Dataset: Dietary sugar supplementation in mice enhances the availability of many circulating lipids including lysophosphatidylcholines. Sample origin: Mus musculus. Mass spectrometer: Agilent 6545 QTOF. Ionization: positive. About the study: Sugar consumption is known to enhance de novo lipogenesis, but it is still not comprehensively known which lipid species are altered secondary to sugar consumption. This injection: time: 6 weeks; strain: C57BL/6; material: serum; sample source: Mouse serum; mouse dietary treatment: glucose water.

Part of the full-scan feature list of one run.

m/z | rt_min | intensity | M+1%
944.6 | 17.73 | 8.3e2 | -
538.5 | 17.73 | 7.5e2 | 40
283.3 | 17.73 | 6.4e2 | -
908.6 | 17.73 | 4.5e2 | -
1028.5 | 17.74 | 3.9e2 | -
561.5 | 17.75 | 7.1e2 | -
520.5 | 17.75 | 6.2e2 | -
625.6 | 17.76 | 6.3e2 | -
716.4 | 17.76 | 3.9e2 | -
774.6 | 17.76 | 3.9e2 | -
909.5 | 17.76 | 3.3e2 | -
776.6 | 17.78 | 6.6e2 | 63
678.5 | 17.78 | 2.5e2 | -
560.5 | 17.78 | 1.4e3 | -
790.5 | 17.78 | 1.2e3 | 51
848.6 | 17.78 | 5.0e2 | -
1012.5 | 17.78 | 3.0e2 | -
672.4 | 17.78 | 2.7e2 | -
766.5 | 17.78 | 2.6e2 | -
753.6 | 17.83 | 2.7e2 | -
936.6 | 17.83 | 3.1e2 | -
335.2 | 17.85 | 8.5e2 | -
528.4 | 17.85 | 4.1e2 | -
643.3 | 17.86 | 9.3e2 | 43
429.4 | 17.86 | 4.0e2 | -
627.3 | 17.87 | 8.5e2 | -
748.5 | 17.88 | 5.5e2 | -
802.6 | 17.88 | 3.1e2 | -
220.9 | 17.89 | 5.6e2 | -
264.9 | 17.89 | 3.7e2 | -
674.6 | 17.90 | 4.9e2 | -
608.5 | 17.90 | 4.0e2 | -
673.6 | 17.91 | 6.3e2 | -
586.5 | 17.91 | 5.0e2 | -
1271.5 | 17.91 | 3.0e2 | -
820.6 | 17.92 | 1.0e3 | -
744.6 | 17.93 | 6.7e2 | 57
159.0 | 17.93 | 4.0e2 | -
445.4 | 17.95 | 1.5e3 | 34
820.6 | 17.95 | 1.4e3 | -
766.5 | 17.95 | 5.2e2 | -
822.1 | 17.95 | 3.0e2 | -
822.6 | 17.96 | 4.5e2 | -
842.6 | 17.96 | 4.2e2 | -
970.6 | 17.96 | 3.7e2 | -
851.6 | 17.97 | 3.9e2 | -
704.5 | 17.97 | 3.3e2 | -
796.6 | 17.97 | 3.9e2 | -
672.4 | 17.97 | 3.7e2 | -
858.6 | 17.98 | 6.7e2 | 51
484.4 | 17.98 | 2.9e2 | -
919.6 | 17.99 | 1.2e3 | 62
774.6 | 17.99 | 1.2e3 | 57
902.6 | 18.00 | 1.4e3 | 53
892.6 | 18.00 | 7.8e2 | -
838.6 | 18.00 | 5.0e2 | -
835.1 | 18.00 | 4.0e2 | -
766.6 | 18.00 | 3.6e2 | -
1010.6 | 18.01 | 3.9e2 | -
821.6 | 18.02 | 5.7e2 | -
360.4 | 18.02 | 6.4e2 | -
429.4 | 18.02 | 3.0e2 | -
752.6 | 18.02 | 2.9e2 | -
796.6 | 18.03 | 2.9e2 | -
820.5 | 18.05 | 1.4e3 | 59
563.5 | 18.05 | 1.0e3 | 46
788.6 | 18.05 | 9.2e2 | -
824.6 | 18.05 | 5.3e2 | -
790.6 | 18.05 | 4.8e2 | -
863.7 | 18.06 | 6.8e2 | 52
585.4 | 18.07 | 7.3e2 | -
159.0 | 18.07 | 4.3e2 | -
369.4 | 18.07 | 4.1e2 | -
613.5 | 18.07 | 3.5e2 | -
766.6 | 18.07 | 2.9e2 | -
1470.9 | 18.07 | 8.0e2 | 85
769.4 | 18.07 | 5.8e2 | -
794.6 | 18.07 | 4.3e2 | -
428.4 | 18.07 | 4.0e2 | -
607.5 | 18.07 | 3.9e2 | -
664.5 | 18.08 | 6.4e2 | -
825.6 | 18.08 | 3.5e2 | -
752.6 | 18.08 | 3.4e2 | -
1492.9 | 18.09 | 8.3e2 | 78
768.9 | 18.09 | 6.5e2 | -
888.5 | 18.09 | 3.8e2 | -
1110.7 | 18.12 | 4.7e2 | -
500.4 | 18.12 | 3.3e2 | -
567.4 | 18.13 | 4.6e2 | -
658.5 | 18.15 | 3.8e2 | -
658.6 | 18.15 | 3.6e2 | -
1109.7 | 18.16 | 6.4e2 | -
663.5 | 18.17 | 9.4e2 | -
242.9 | 18.17 | 6.1e2 | -
936.6 | 18.17 | 2.7e2 | -
746.6 | 18.18 | 1.6e3 | 50
679.5 | 18.18 | 4.3e2 | -
284.3 | 18.18 | 3.0e2 | -
768.6 | 18.19 | 4.5e2 | -
777.6 | 18.19 | 3.4e2 | -
908.5 | 18.21 | 2.7e2 | -
450.4 | 18.22 | 5.2e2 | -
484.4 | 18.22 | 4.1e2 | -
823.5 | 18.23 | 8.5e2 | -
783.6 | 18.23 | 3.7e2 | -
805.6 | 18.23 | 3.3e2 | -
748.6 | 18.23 | 3.2e2 | -
890.5 | 18.24 | 3.9e2 | -
907.5 | 18.24 | 3.6e2 | -
704.5 | 18.24 | 3.2e2 | -
761.6 | 18.25 | 8.1e2 | -
865.7 | 18.25 | 4.2e2 | -
227.0 | 18.25 | 3.3e2 | -
879.7 | 18.25 | 3.3e2 | -
788.6 | 18.26 | 4.6e2 | -
528.4 | 18.26 | 4.1e2 | -
792.6 | 18.26 | 3.5e2 | -
822.5 | 18.26 | 1.6e3 | -
810.6 | 18.26 | 7.2e2 | -
639.5 | 18.26 | 5.3e2 | -
759.6 | 18.26 | 5.2e2 | -
672.4 | 18.26 | 3.1e2 | -
585.4 | 18.26 | 2.8e2 | -
283.3 | 18.27 | 8.1e2 | -
716.4 | 18.27 | 3.6e2 | -
800.6 | 18.28 | 1.3e3 | 46
804.6 | 18.28 | 3.3e2 | -
634.5 | 18.28 | 3.2e2 | -
686.6 | 18.29 | 3.7e2 | -
640.5 | 18.30 | 3.6e2 | -
772.6 | 18.30 | 3.5e2 | -
788.6 | 18.31 | 3.2e2 | -
159.0 | 18.31 | 4.3e2 | -
838.6 | 18.33 | 7.8e2 | 61
539.5 | 18.33 | 4.1e2 | -
639.7 | 18.34 | 1.2e3 | 31
575.5 | 18.34 | 4.8e2 | -
702.5 | 18.34 | 3.4e2 | -
786.7 | 18.36 | 3.4e2 | -
581.6 | 18.37 | 4.6e2 | -
413.4 | 18.37 | 3.4e2 | -
796.5 | 18.40 | 9.5e2 | 59
785.6 | 18.40 | 5.7e2 | -
864.5 | 18.41 | 5.3e2 | -
748.5 | 18.41 | 2.9e2 | -
763.6 | 18.42 | 8.5e2 | -
936.6 | 18.43 | 2.8e2 | -
762.6 | 18.45 | 1.6e3 | -
264.9 | 18.46 | 5.0e2 | -
663.5 | 18.46 | 4.9e2 | -
283.3 | 18.47 | 8.7e2 | -
773.6 | 18.50 | 2.9e2 | -
159.0 | 18.52 | 3.0e2 | -
809.6 | 18.53 | 3.7e2 | -
529.5 | 18.55 | 1.7e3 | 36
775.9 | 18.55 | 7.2e2 | -
778.7 | 18.55 | 5.9e2 | 59
704.5 | 18.55 | 3.4e2 | -
835.6 | 18.55 | 3.1e2 | -
760.6 | 18.56 | 8.8e2 | 57
569.5 | 18.56 | 7.0e2 | -
868.6 | 18.56 | 6.5e2 | 52
772.6 | 18.56 | 5.4e2 | -
716.4 | 18.56 | 4.1e2 | -
895.6 | 18.56 | 1.4e3 | 46
826.6 | 18.56 | 1.0e3 | 46
1484.9 | 18.56 | 1.0e3 | 94
880.6 | 18.56 | 3.2e2 | -
672.4 | 18.56 | 2.7e2 | -
878.6 | 18.57 | 1.7e3 | -
1506.9 | 18.57 | 1.4e3 | 75
570.5 | 18.57 | 4.5e2 | -
729.6 | 18.57 | 3.4e2 | -
705.5 | 18.58 | 8.5e2 | -
780.6 | 18.58 | 7.3e2 | -
776.4 | 18.58 | 6.5e2 | -
798.5 | 18.58 | 4.7e2 | 66
776.9 | 18.58 | 3.5e2 | -
936.6 | 18.58 | 3.5e2 | -
776.6 | 18.59 | 1.4e3 | 50
369.4 | 18.59 | 4.7e2 | -
879.6 | 18.60 | 7.9e2 | -
728.6 | 18.60 | 6.8e2 | -
811.1 | 18.60 | 4.8e2 | -
986.6 | 18.60 | 3.5e2 | -
802.6 | 18.60 | 5.0e2 | -
706.5 | 18.60 | 4.7e2 | -
616.5 | 18.60 | 4.5e2 | -
484.4 | 18.60 | 4.4e2 | -
781.6 | 18.60 | 3.9e2 | -
806.6 | 18.60 | 2.7e2 | -
946.6 | 18.61 | 4.2e2 | -
815.6 | 18.62 | 6.8e2 | -
429.4 | 18.62 | 4.0e2 | -
785.7 | 18.63 | 5.6e2 | -
761.6 | 18.63 | 5.6e2 | -
836.6 | 18.63 | 4.4e2 | -
528.5 | 18.63 | 3.8e2 | -
908.6 | 18.63 | 2.9e2 | -
814.6 | 18.65 | 1.3e3 | -
700.6 | 18.66 | 5.4e2 | -
440.4 | 18.70 | 2.9e2 | -
559.5 | 18.71 | 3.6e2 | -
808.6 | 18.72 | 2.6e2 | -
731.6 | 18.73 | 4.1e2 | -
748.5 | 18.74 | 3.1e2 | -
580.4 | 18.75 | 8.1e2 | -
784.6 | 18.75 | 7.7e2 | 54
264.9 | 18.75 | 4.8e2 | -
369.4 | 18.75 | 2.7e2 | -
730.6 | 18.75 | 6.9e2 | -
537.5 | 18.76 | 3.7e2 | -
782.6 | 18.77 | 4.8e2 | -
792.6 | 18.77 | 3.5e2 | -
159.0 | 18.79 | 3.9e2 | -
756.6 | 18.80 | 1.5e3 | 53
703.4 | 18.80 | 8.6e2 | 31
1441.1 | 18.80 | 3.3e2 | 100
782.7 | 18.81 | 8.4e2 | 45
738.5 | 18.81 | 8.3e2 | -
795.6 | 18.81 | 2.6e2 | -
793.6 | 18.82 | 6.6e2 | -
520.5 | 18.82 | 4.4e2 | -
792.6 | 18.83 | 1.4e3 | 75
607.4 | 18.84 | 7.3e2 | -
770.4 | 18.84 | 5.8e2 | 46
944.7 | 18.84 | 5.2e2 | 55
821.4 | 18.84 | 3.7e2 | -
883.4 | 18.84 | 3.3e2 | -
1363.9 | 18.85 | 1.5e3 | 95
1325.9 | 18.85 | 9.0e2 | 74
743.4 | 18.85 | 4.0e2 | -
761.6 | 18.85 | 2.8e2 | -
608.4 | 18.86 | 3.8e2 | -
1351.9 | 18.86 | 3.6e2 | -
846.6 | 18.89 | 3.3e2 | -
665.5 | 18.91 | 9.3e2 | -
532.5 | 18.91 | 3.6e2 | -
704.5 | 18.92 | 3.8e2 | -
484.4 | 18.92 | 3.7e2 | -
748.5 | 18.92 | 2.8e2 | -
799.7 | 18.93 | 4.4e2 | -
159.0 | 18.93 | 3.6e2 | -
812.6 | 18.93 | 2.7e2 | -
936.6 | 18.93 | 2.5e2 | -
283.3 | 18.94 | 7.2e2 | -
660.6 | 18.94 | 5.7e2 | -
588.5 | 18.94 | 1.2e3 | 39
808.7 | 18.95 | 8.5e2 | 47
566.6 | 18.95 | 4.9e2 | -
610.2 | 18.95 | 3.9e2 | -
369.4 | 18.96 | 3.3e2 | -
805.6 | 18.96 | 2.9e2 | -
559.4 | 18.99 | 4.3e2 | -
288.9 | 19.00 | 3.7e2 | -
766.6 | 19.03 | 1.4e3 | -
631.5 | 19.03 | 5.6e2 | -
610.5 | 19.04 | 5.6e2 | 62
264.9 | 19.04 | 4.7e2 | -
866.7 | 19.07 | 5.8e2 | 56
844.7 | 19.08 | 4.4e2 | -
805.6 | 19.09 | 1.0e3 | -
766.6 | 19.09 | 7.8e2 | -
840.7 | 19.10 | 3.4e2 | -
284.3 | 19.10 | 2.4e2 | -
779.8 | 19.12 | 9.5e2 | 65
675.6 | 19.12 | 5.5e2 | -
852.6 | 19.12 | 3.9e2 | -
831.6 | 19.12 | 3.5e2 | -
794.8 | 19.13 | 2.5e2 | -
657.5 | 19.14 | 1.2e3 | 45
848.5 | 19.14 | 9.8e2 | 51
369.4 | 19.14 | 4.5e2 | -
573.4 | 19.16 | 3.9e2 | -
766.6 | 19.17 | 8.9e2 | -
652.6 | 19.17 | 2.8e2 | -
638.6 | 19.18 | 6.5e2 | -
788.6 | 19.19 | 8.2e2 | -
848.6 | 19.19 | 4.9e2 | -
864.5 | 19.19 | 2.7e2 | -
716.4 | 19.19 | 3.2e2 | -
766.6 | 19.20 | 5.7e2 | -
220.9 | 19.25 | 5.6e2 | -
159.0 | 19.25 | 2.7e2 | -
832.6 | 19.26 | 2.3e2 | -
793.8 | 19.27 | 7.1e2 | 58
936.6 | 19.27 | 3.4e2 | -
766.6 | 19.28 | 4.8e2 | -
730.6 | 19.28 | 3.4e2 | -
779.8 | 19.28 | 1.5e3 | -
674.6 | 19.28 | 1.3e3 | 50
564.4 | 19.28 | 5.1e2 | -
828.7 | 19.28 | 3.8e2 | -
782.6 | 19.28 | 3.7e2 | -
722.5 | 19.28 | 2.6e2 | -
818.6 | 19.29 | 1.0e3 | 49
796.7 | 19.29 | 3.9e2 | -
828.6 | 19.31 | 1.6e3 | 55
850.7 | 19.31 | 7.7e2 | 51
741.6 | 19.32 | 9.0e2 | 43
792.6 | 19.32 | 7.1e2 | -
824.6 | 19.32 | 4.7e2 | 81
850.6 | 19.33 | 8.1e2 | 73
766.6 | 19.33 | 4.3e2 | -
704.5 | 19.35 | 3.7e2 | -
264.9 | 19.36 | 2.7e2 | -
788.6 | 19.37 | 3.9e2 | -
484.4 | 19.38 | 4.1e2 | -
369.4 | 19.38 | 2.8e2 | -
766.6 | 19.39 | 4.3e2 | -
283.3 | 19.41 | 6.6e2 | -
840.7 | 19.42 | 3.9e2 | 65
715.6 | 19.43 | 4.6e2 | -
892.5 | 19.43 | 4.5e2 | 84
971.6 | 19.43 | 3.0e2 | -
921.6 | 19.43 | 3.5e2 | -
565.6 | 19.44 | 1.7e3 | -
780.6 | 19.44 | 1.3e3 | 50
903.7 | 19.44 | 7.5e2 | 52
824.7 | 19.45 | 3.5e2 | -
440.4 | 19.45 | 3.3e2 | -
802.6 | 19.46 | 7.5e2 | 53
920.6 | 19.46 | 5.4e2 | -
780.8 | 19.46 | 3.2e2 | -
815.7 | 19.47 | 1.4e3 | -
822.6 | 19.47 | 1.0e3 | 54
716.4 | 19.47 | 3.5e2 | -
894.6 | 19.47 | 2.7e2 | -
848.7 | 19.48 | 7.1e2 | 42
743.6 | 19.48 | 4.9e2 | -
766.6 | 19.48 | 3.8e2 | -
787.7 | 19.49 | 1.2e3 | 56
790.6 | 19.49 | 3.4e2 | -
809.7 | 19.50 | 9.5e2 | -
548.5 | 19.51 | 5.0e2 | -
603.5 | 19.51 | 3.5e2 | -
609.6 | 19.51 | 3.4e2 | -
732.6 | 19.52 | 7.0e2 | 50
788.7 | 19.52 | 6.8e2 | -
818.6 | 19.52 | 4.2e2 | -
748.5 | 19.52 | 2.9e2 | -
810.6 | 19.53 | 4.0e2 | -
288.9 | 19.53 | 3.5e2 | -
754.6 | 19.54 | 4.0e2 | -
430.4 | 19.56 | 5.6e2 | -
549.4 | 19.56 | 3.0e2 | -
445.4 | 19.57 | 1.4e3 | 37
816.7 | 19.57 | 4.6e2 | -
936.6 | 19.57 | 2.6e2 | -
429.4 | 19.58 | 6.2e2 | -
808.6 | 19.58 | 5.0e2 | -
804.6 | 19.61 | 1.0e3 | 59
826.6 | 19.61 | 5.2e2 | -
369.4 | 19.61 | 4.4e2 | -
216.9 | 19.62 | 3.1e2 | -
577.4 | 19.65 | 5.2e2 | -
227.0 | 19.66 | 6.3e2 | -
722.5 | 19.66 | 2.6e2 | -
470.4 | 19.67 | 3.9e2 | -
440.4 | 19.68 | 2.8e2 | -
792.7 | 19.73 | 1.1e3 | 64
591.5 | 19.73 | 8.4e2 | 42
716.4 | 19.73 | 3.3e2 | -
911.8 | 19.75 | 4.7e2 | -
848.6 | 19.76 | 1.2e3 | 58
900.7 | 19.76 | 6.9e2 | 58
890.6 | 19.76 | 4.7e2 | -
766.6 | 19.76 | 4.6e2 | -
897.8 | 19.77 | 9.2e2 | 60
648.6 | 19.77 | 3.6e2 | -
780.6 | 19.77 | 3.3e2 | -
617.5 | 19.77 | 6.9e2 | -
630.6 | 19.77 | 3.5e2 | -
912.8 | 19.77 | 2.6e2 | -
283.3 | 19.78 | 7.9e2 | -
758.6 | 19.78 | 5.3e2 | -
871.8 | 19.78 | 5.2e2 | 51
917.6 | 19.78 | 4.4e2 | -
891.6 | 19.78 | 4.1e2 | -
766.7 | 19.79 | 7.7e2 | 55
822.6 | 19.79 | 6.2e2 | 51
874.6 | 19.79 | 4.6e2 | -
864.6 | 19.79 | 2.5e2 | -
430.4 | 19.82 | 3.7e2 | -
612.6 | 19.82 | 1.4e3 | 45
445.4 | 19.83 | 1.3e3 | 38
429.4 | 19.83 | 3.4e2 | -
529.5 | 19.84 | 5.6e2 | -
741.5 | 19.84 | 5.4e2 | 50
633.5 | 19.85 | 8.7e2 | 42
667.5 | 19.85 | 5.9e2 | -
577.5 | 19.85 | 4.9e2 | -
596.5 | 19.86 | 6.2e2 | -
685.4 | 19.87 | 3.9e2 | -
685.2 | 19.88 | 4.5e2 | -
288.9 | 19.88 | 3.9e2 | -
242.9 | 19.89 | 5.2e2 | -
621.6 | 19.89 | 3.2e2 | -
686.2 | 19.90 | 4.6e2 | -
284.3 | 19.90 | 3.9e2 | -
